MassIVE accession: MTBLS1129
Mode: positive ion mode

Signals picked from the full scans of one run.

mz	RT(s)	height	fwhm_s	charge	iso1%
158.154	279	7.8e4	3	1	9
125.987	291	1.9e5	106	-	-
274.276	294	4.5e5	3	1	14
616.177	298	1.3e5	3	1	30
214.920	301	8.9e5	1	1	4
84.960	301	7.3e5	1	-	-
232.930	301	9.9e4	1	-	-
242.285	308	1.8e5	3	1	12
387.323	320	7.9e4	3	1	18
459.245	327	6.0e5	3	1	20
475.221	327	1.6e5	3	1	18
413.337	329	1.2e5	3	1	20
214.920	331	7.9e5	1	-	-
84.960	331	6.7e5	1	-	-
474.839	331	1.7e5	2	-	-
344.880	331	1.4e5	1	1	6
359.239	337	7.3e4	3	1	15
354.284	337	1.0e5	3	1	15
337.105	337	1.9e5	3	1	15
468.310	337	1.5e5	3	1	19
282.281	344	4.1e5	3	1	15
289.143	344	5.9e4	3	1	13
452.278	346	6.7e4	3	1	20
494.326	348	3.4e5	4	1	20
299.221	351	1.2e5	3	1	12
520.341	354	1.3e5	3	1	22
482.325	357	1.0e5	3	1	21
568.338	359	6.0e4	3	1	27
478.294	360	2.2e5	3	1	19
502.292	360	6.5e4	3	1	23
214.920	361	8.8e5	1	1	4
84.960	361	7.0e5	1	-	-
520.341	361	1.8e6	3	1	19
542.321	361	2.5e5	3	1	23
544.337	361	1.9e5	3	1	23
279.650	361	1.8e5	4	2	25
104.107	361	1.1e5	5	1	4
520.572	361	7.3e4	3	1	13
604.293	361	6.0e4	4	1	25
424.342	368	8.1e4	3	1	22
496.339	370	8.1e5	3	1	19
518.322	370	1.4e5	3	1	19
267.648	370	9.3e4	3	2	23
104.106	370	6.8e4	5	1	4
269.210	376	1.0e5	3	1	11
546.353	376	7.1e4	3	1	25
313.236	376	2.8e5	3	1	13
752.515	376	9.1e4	3	1	32
454.295	377	1.4e6	3	1	17
708.487	377	1.9e5	3	1	32
476.274	377	1.4e5	3	1	16
492.240	377	8.4e4	3	1	15
436.282	377	1.2e5	3	1	18
246.623	377	8.5e4	3	2	20
454.509	377	7.0e4	3	1	6
664.462	378	2.5e5	4	1	29
494.290	378	1.4e5	3	2	46
991.667	379	4.4e5	3	1	47
478.330	379	1.8e5	3	1	19
496.346	379	5.6e6	4	-	-
497.345	379	3.1e6	4	1	18
267.648	379	1.2e6	4	2	22
496.567	379	7.8e5	4	1	22
515.317	379	7.4e5	3	2	49
496.741	379	3.3e5	3	1	32
580.292	379	2.9e5	4	1	21
496.854	379	2.4e5	3	-	-
762.976	379	1.7e5	3	2	76
497.854	379	1.6e5	3	-	-
599.439	379	1.5e5	2	1	23
497.963	379	1.3e5	3	-	-
507.323	379	7.7e4	3	2	62
276.654	379	7.4e4	4	2	24
518.322	379	2.1e6	5	1	21
620.435	379	3.5e5	4	1	26
534.293	379	1.7e5	4	1	20
459.250	379	9.6e4	5	1	17
625.393	379	6.1e4	3	1	25
518.555	380	9.9e4	5	1	5
480.310	380	7.5e4	4	1	20
581.367	380	6.5e4	3	1	27
309.625	380	6.0e4	5	2	27
576.409	381	4.6e5	4	1	23
522.355	381	3.7e5	3	1	18
544.337	381	6.7e4	3	1	20
532.387	381	4.6e5	3	1	22
104.107	381	1.1e5	7	1	4
537.340	382	9.1e4	4	1	23
488.357	382	3.2e5	4	1	20
493.312	382	1.7e5	3	1	20
449.289	383	1.9e5	4	1	20
405.261	383	2.1e5	4	1	17
444.332	383	1.5e5	4	1	19
400.343	383	5.7e5	3	1	18
361.235	383	1.4e5	3	1	17
125.987	384	1.3e5	6	-	-
518.257	386	1.6e5	3	1	17
502.292	386	2.5e5	3	1	18
259.634	386	1.4e5	3	-	-
475.212	386	1.2e5	3	-	-
480.310	387	2.7e6	3	1	21
462.298	387	1.5e5	3	1	18
339.291	387	1.3e5	3	1	18
480.531	387	1.3e5	3	1	20
520.308	387	8.2e4	3	2	48
544.576	387	6.6e4	5	1	5
544.337	388	1.5e6	5	1	23
478.277	388	6.3e4	3	2	40
485.265	388	5.9e4	5	1	17
560.312	388	8.9e4	5	1	19
606.307	388	7.4e4	5	1	24
522.359	388	4.7e6	4	1	46
522.589	388	3.6e5	3	1	20
280.657	388	3.6e5	4	2	24
522.771	388	1.3e5	3	1	38
522.884	388	8.5e4	3	-	-
541.329	388	6.2e4	3	2	50
438.301	389	3.8e6	4	1	25
438.511	389	2.3e5	4	1	21
499.302	389	1.5e5	2	2	46
238.627	389	1.5e5	4	2	23
438.678	389	9.6e4	4	1	38
482.362	389	4.1e5	3	1	19
460.281	389	2.7e5	4	1	16
433.202	389	9.1e4	4	1	17
457.271	389	5.9e4	3	2	46
266.284	389	5.8e4	4	1	16
476.247	389	1.3e5	4	1	16
504.344	389	9.5e4	4	1	20
426.359	390	6.4e5	3	1	20
214.920	391	8.3e5	1	-	-
84.960	391	7.2e5	1	-	-
502.313	391	6.0e4	2	-	-
383.205	393	1.8e5	3	1	16
464.315	398	1.4e6	4	1	19
486.293	398	9.9e4	4	1	18
464.531	398	6.9e4	4	1	7
502.260	398	6.4e4	4	1	18
251.636	398	5.8e4	4	2	24
508.377	398	1.2e5	3	1	23
548.369	399	1.7e5	3	1	23
358.367	399	1.7e5	3	1	19
468.310	399	9.4e4	3	1	17
510.354	401	2.6e5	3	1	20
368.352	401	6.5e4	3	1	20
327.252	403	4.3e5	3	1	14
283.223	403	1.5e5	4	1	13
452.313	404	1.3e5	4	1	17
125.987	406	1.2e5	30	-	-
452.313	411	2.5e5	3	1	17
428.373	413	5.1e5	3	1	21
482.321	413	1.3e5	3	1	20
341.306	413	7.7e4	3	1	19
524.371	415	2.1e5	3	1	21
454.387	416	8.4e4	3	1	23
425.215	420	9.7e4	3	1	17
214.920	421	8.1e5	1	-	-
84.960	421	6.5e5	1	-	-
782.565	421	1.2e5	2	1	37
504.307	422	6.3e5	4	1	18
260.641	422	1.7e5	4	2	24
520.271	422	1.6e5	4	1	17
501.298	422	1.1e5	3	2	46
477.230	422	7.3e4	4	1	18
482.326	422	3.8e6	4	1	29
464.315	422	3.9e5	4	1	19
341.307	422	3.0e5	4	1	17
482.546	422	2.4e5	4	1	25
482.721	422	9.5e4	4	1	22
482.834	422	6.5e4	3	1	44
522.321	423	1.5e5	3	2	51
524.602	423	4.0e5	3	1	21
524.374	423	4.4e6	5	-	-
525.376	423	2.5e6	3	1	12
524.787	423	1.3e5	4	1	43
524.902	423	1.2e5	3	-	-
525.901	423	7.5e4	3	-	-
546.353	424	2.3e6	4	1	22
281.662	424	3.1e5	4	2	25
562.326	424	1.3e5	4	1	22
543.344	424	1.0e5	3	2	49
487.277	424	9.6e4	4	-	-
546.591	424	9.5e4	4	1	9
608.324	424	8.8e4	4	1	25
104.106	425	1.1e5	7	1	4
508.341	428	1.8e5	3	1	21
550.388	429	3.6e5	3	1	23
572.368	429	6.0e4	6	1	25
526.314	432	1.4e5	10	1	20
303.231	433	1.4e5	3	1	17
782.565	433	2.1e5	6	1	37
808.580	433	5.8e4	6	1	40
735.416	433	1.4e5	3	1	37
252.643	433	1.1e5	4	2	23
466.332	434	3.6e6	4	1	35
488.312	434	6.3e5	3	1	16
466.549	434	2.8e5	4	1	18
466.721	434	1.0e5	4	1	37
504.280	434	9.7e4	4	1	20
294.315	434	7.6e4	3	1	19
485.301	434	6.9e4	3	2	46
466.829	434	6.8e4	3	-	-
508.373	435	1.3e5	3	1	22
510.391	435	1.8e5	3	1	20
532.378	435	1.2e5	4	1	20
456.404	436	1.1e5	3	1	23
492.345	439	2.1e5	3	1	18
492.345	446	9.1e4	4	-	-
367.194	448	2.0e5	3	1	16
329.246	448	7.4e5	3	1	18
385.167	448	7.7e4	3	1	20
373.210	448	7.7e4	3	1	19
84.960	450	6.1e5	1	-	-
742.501	453	5.4e5	2	1	36
735.398	453	7.3e5	3	1	35
719.427	454	4.0e6	4	1	63
714.469	454	6.8e5	3	1	41
473.193	454	4.8e5	3	1	19
719.696	454	2.9e5	3	1	25
307.129	454	1.5e5	3	1	13
719.801	454	1.1e5	3	-	-
719.910	454	1.0e5	3	1	29
720.042	454	7.0e4	3	1	56
741.403	455	7.2e4	3	-	-
717.409	455	6.0e5	2	1	33
305.248	455	2.3e6	3	1	19
782.565	455	9.6e5	3	1	37
760.586	455	9.4e5	44	1	32
808.582	455	2.9e5	3	1	35
287.239	455	2.3e5	3	-	-
786.600	455	2.2e5	46	1	34
780.551	455	2.0e5	3	1	35
343.195	455	1.8e5	3	1	17
361.165	455	1.7e5	4	1	19
703.572	455	1.4e5	10	1	35
349.211	455	9.7e4	4	1	15
269.227	455	8.1e4	3	-	-
806.564	455	5.8e4	3	1	36
754.534	456	5.7e4	3	-	-
368.426	459	1.1e5	3	1	21
331.264	459	2.0e5	2	1	19
263.237	461	4.1e5	3	1	14
782.565	462	1.8e6	3	1	39
808.582	462	6.5e5	3	1	33
780.551	462	3.9e5	3	1	38
725.554	462	2.7e5	3	1	32
337.169	462	1.9e5	4	1	17
806.564	462	1.2e5	3	1	35
754.536	462	1.2e5	3	1	34
245.224	462	1.0e5	3	1	16
727.568	462	9.2e4	3	1	25
850.552	462	8.1e4	3	1	36
782.851	462	7.6e4	3	1	13
313.272	464	8.5e4	3	1	18
282.222	468	1.2e5	3	1	17
339.290	470	7.3e4	3	1	19
307.263	471	6.7e4	3	1	19
198.185	471	6.6e4	116	-	-
139.987	475	1.1e5	26	-	-
494.362	479	4.4e5	4	1	20
516.344	479	1.3e5	4	1	21
758.567	481	1.6e5	45	1	33
520.376	481	1.3e5	4	1	23
406.329	482	1.4e5	6	1	20
338.342	482	8.7e4	4	1	19
782.565	489	2.4e6	4	1	45
808.582	489	1.0e6	3	1	34
780.551	489	6.2e5	3	1	38
725.554	489	2.3e5	3	1	36
754.537	489	1.9e5	3	1	35
806.565	489	1.8e5	3	1	36
727.571	489	1.7e5	3	1	28
782.851	489	1.1e5	3	1	17
756.550	489	1.1e5	3	1	27
850.552	489	8.8e4	4	1	36
768.574	489	6.8e4	3	1	31
196.171	493	2.1e5	116	-	-
413.266	516	6.9e5	5	1	19
391.284	516	8.5e4	4	1	21
338.342	525	6.6e5	3	1	18
553.390	573	1.9e5	3	1	26
531.408	573	8.9e4	3	1	28
429.373	613	1.0e5	4	-	-
102.128	634	5.9e4	6	1	6
144.982	635	1.8e6	2	1	3
103.956	635	1.0e6	2	1	1
493.312	635	9.6e4	3	1	22
537.340	635	8.6e4	3	1	23
449.288	635	8.2e4	3	1	20
581.367	635	6.9e4	3	1	27
124.088	635	3.0e5	6	-	-
226.952	635	7.7e4	3	-	-
850.556	636	6.1e5	1	1	39
876.569	636	2.9e5	1	1	38
247.167	636	1.7e5	2	-	-
824.550	636	1.5e5	1	1	36
230.141	636	7.1e4	5	-	-
782.565	636	2.6e6	2	1	41
808.582	636	1.8e6	2	1	36
756.551	636	2.1e5	1	-	-
798.541	636	2.0e5	1	-	-
834.596	636	1.7e5	2	1	33
782.851	636	1.1e5	1	-	-
349.182	636	7.3e4	2	-	-
727.566	636	6.1e4	1	-	-
214.918	636	3.0e5	2	-	-
758.567	636	1.5e5	2	1	26
780.552	636	1.1e5	2	1	30
786.887	636	9.2e4	2	-	-
746.591	636	8.8e4	2	-	-
806.569	636	7.5e4	2	1	31
768.561	636	7.1e4	2	-	-
239.966	636	6.7e4	2	-	-
760.586	636	5.9e6	2	1	32
786.600	636	2.9e6	2	1	37
399.768	636	3.6e5	2	2	40
734.566	636	3.5e5	2	1	32
760.863	636	2.1e5	2	1	14
412.776	636	1.9e5	2	2	43
478.329	636	1.5e5	2	1	21
705.587	636	1.4e5	2	1	34
744.563	636	1.3e5	2	-	-
811.663	636	1.2e5	1	-	-
813.616	636	8.6e4	2	-	-
506.359	636	8.1e4	2	1	24
703.573	636	7.0e4	2	1	40
504.344	636	6.7e4	2	1	24
603.533	636	6.2e4	2	1	35
814.631	636	6.0e4	2	-	-
139.987	637	3.4e5	3	-	-
141.982	637	1.2e5	2	-	-
271.916	637	1.1e5	6	-	-
230.889	637	9.0e4	2	-	-
137.987	637	1.4e5	4	1	15
96.961	638	6.8e4	5	-	-
128.951	638	2.5e5	26	1	3
172.956	638	7.0e4	3	-	-
113.964	639	4.1e5	27	1	3
89.507	639	7.2e4	6	-	-
158.960	641	6.8e4	14	-	-
130.967	642	2.2e5	14	-	-
97.992	642	6.5e4	15	-	-
125.987	643	2.1e5	18	-	-
154.989	653	9.7e4	38	-	-
214.920	660	9.1e5	2	-	-
84.960	660	7.4e5	1	-	-
344.879	660	1.7e5	3	-	-
232.930	660	1.0e5	1	-	-
141.959	660	2.0e5	39	-	-
214.920	690	8.8e5	1	1	4
84.960	690	8.4e5	1	1	1
298.045	690	9.2e4	1	-	-
